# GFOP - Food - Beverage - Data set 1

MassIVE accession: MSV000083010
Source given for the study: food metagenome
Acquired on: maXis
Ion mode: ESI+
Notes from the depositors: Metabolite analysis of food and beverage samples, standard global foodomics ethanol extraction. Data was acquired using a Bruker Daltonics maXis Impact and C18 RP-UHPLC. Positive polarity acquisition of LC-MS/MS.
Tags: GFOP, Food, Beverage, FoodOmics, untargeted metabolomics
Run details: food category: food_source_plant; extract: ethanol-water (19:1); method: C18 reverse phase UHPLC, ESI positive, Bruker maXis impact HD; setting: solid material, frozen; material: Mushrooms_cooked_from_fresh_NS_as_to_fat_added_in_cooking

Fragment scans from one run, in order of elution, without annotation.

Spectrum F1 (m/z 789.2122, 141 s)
# m/z	relative abundance
303.049	100
304.054	12
465.106	15
466.102	3
644.006	4

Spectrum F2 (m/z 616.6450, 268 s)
# m/z	relative abundance
140.071	15
159.091	11
164.069	22
190.050	8
207.063	8
287.137	16
297.122	18
311.138	94
312.141	26
313.155	36
314.156	9
331.951	17
337.117	50
338.126	28
339.134	100
340.136	23
351.959	10
357.146	16
393.969	20
413.974	10
434.204	8
452.217	95
453.225	23
455.988	17
457.982	9
460.189	37
461.195	12
475.996	27
477.987	38
478.199	22
479.206	16
480.219	12
540.006	96
558.021	33
575.281	8
601.265	16

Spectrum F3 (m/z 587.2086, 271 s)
# m/z	relative abundance
177.051	5
587.209	100

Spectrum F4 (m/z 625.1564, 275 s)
# m/z	relative abundance
393.971	3
455.987	2
475.994	3
477.989	5
540.006	12
558.016	4
622.029	100
623.032	21

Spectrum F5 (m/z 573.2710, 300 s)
# m/z	relative abundance
122.059	11
140.069	67
141.074	6
148.074	66
149.081	4
285.123	13
286.129	5
287.139	100
288.142	21
289.144	4
331.171	8
390.182	18
391.184	10
392.201	4
432.189	49
433.199	43
434.204	9
573.274	15

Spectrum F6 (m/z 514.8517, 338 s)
# m/z	relative abundance
101.069	8
114.090	60
128.106	33
142.085	100
156.100	20
168.103	7
185.128	16
187.142	67
188.143	7
196.134	39
211.140	9
213.143	6
215.136	42
216.138	6
227.177	7
229.153	10
247.164	36
248.166	6
255.169	24
342.242	10
453.346	6
455.326	6

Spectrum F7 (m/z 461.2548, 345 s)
# m/z	relative abundance
137.059	100
138.062	9
168.039	5
185.081	3
193.015	4
194.057	12
214.075	8
233.046	15
235.097	6
251.057	57
252.061	8
264.121	7
269.068	64
270.073	5
287.078	5
309.101	5
314.162	18
314.668	5
315.159	3
317.167	4
351.150	3

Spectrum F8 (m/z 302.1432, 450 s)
# m/z	relative abundance
129.070	4
131.050	15
137.058	34
143.048	5
145.063	3
148.050	21
157.065	7
162.063	8
163.074	15
164.086	3
173.093	4
174.065	8
177.091	11
185.095	4
188.081	10
189.090	10
190.098	4
193.120	5
199.112	4
201.093	4
203.109	6
205.120	72
206.123	15
216.116	8
217.119	9
219.135	37
220.139	7
227.142	3
229.126	3
231.137	100
232.141	18
244.145	4
245.150	14

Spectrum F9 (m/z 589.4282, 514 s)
# m/z	relative abundance
587.547	30
589.429	100

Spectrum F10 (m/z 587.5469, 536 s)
# m/z	relative abundance
558.021	4
587.548	100

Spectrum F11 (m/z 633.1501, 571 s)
# m/z	relative abundance
73.047	2
223.062	9
224.064	4
225.059	6
226.043	2
227.039	2
281.048	2
283.031	2
285.008	5
286.005	3
287.007	8
299.064	5
300.063	4
301.059	5
355.070	9
356.067	6
357.066	17
358.071	4
359.019	3
359.069	2
361.024	5
371.101	2
373.098	7
374.100	2
633.149	100

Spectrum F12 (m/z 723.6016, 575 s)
# m/z	relative abundance
723.602	100

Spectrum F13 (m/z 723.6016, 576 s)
# m/z	relative abundance
261.221	2
597.489	2
723.601	100

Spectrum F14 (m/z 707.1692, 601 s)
# m/z	relative abundance
223.061	4
224.060	3
225.061	2
281.050	1
285.008	2
299.061	3
300.064	1
301.059	3
355.065	3
356.066	4
357.071	6
360.033	2
361.028	2
371.104	2
372.106	2
373.103	2
431.085	3
707.169	100

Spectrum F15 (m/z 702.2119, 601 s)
# m/z	relative abundance
167.055	16
223.061	44
224.064	12
225.041	15
226.043	9
266.998	8
281.051	14
284.814	7
285.009	44
286.009	9
297.084	12
299.061	45
300.066	9
301.058	8
341.014	12
355.068	100
356.068	39
357.069	26
359.027	65
360.027	23
361.024	10
371.099	42
372.101	10
373.085	12
384.318	13
385.326	8
429.088	28
430.057	6
430.092	13
431.083	11
445.121	8
575.514	6
603.539	7

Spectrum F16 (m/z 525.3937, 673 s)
# m/z	relative abundance
190.899	10
381.326	4
522.598	100
523.437	6
523.599	49
525.391	27

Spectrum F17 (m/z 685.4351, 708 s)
# m/z	relative abundance
685.435	100

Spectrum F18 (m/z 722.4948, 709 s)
# m/z	relative abundance
495.265	8
496.271	2
551.330	10
552.330	4
607.393	9
608.394	4
663.452	6
664.452	3
685.436	100
686.440	23

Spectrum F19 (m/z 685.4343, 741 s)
# m/z	relative abundance
215.997	6
685.436	100

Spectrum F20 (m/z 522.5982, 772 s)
# m/z	relative abundance
215.997	4
522.596	100

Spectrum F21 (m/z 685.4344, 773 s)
# m/z	relative abundance
683.432	4
685.436	100
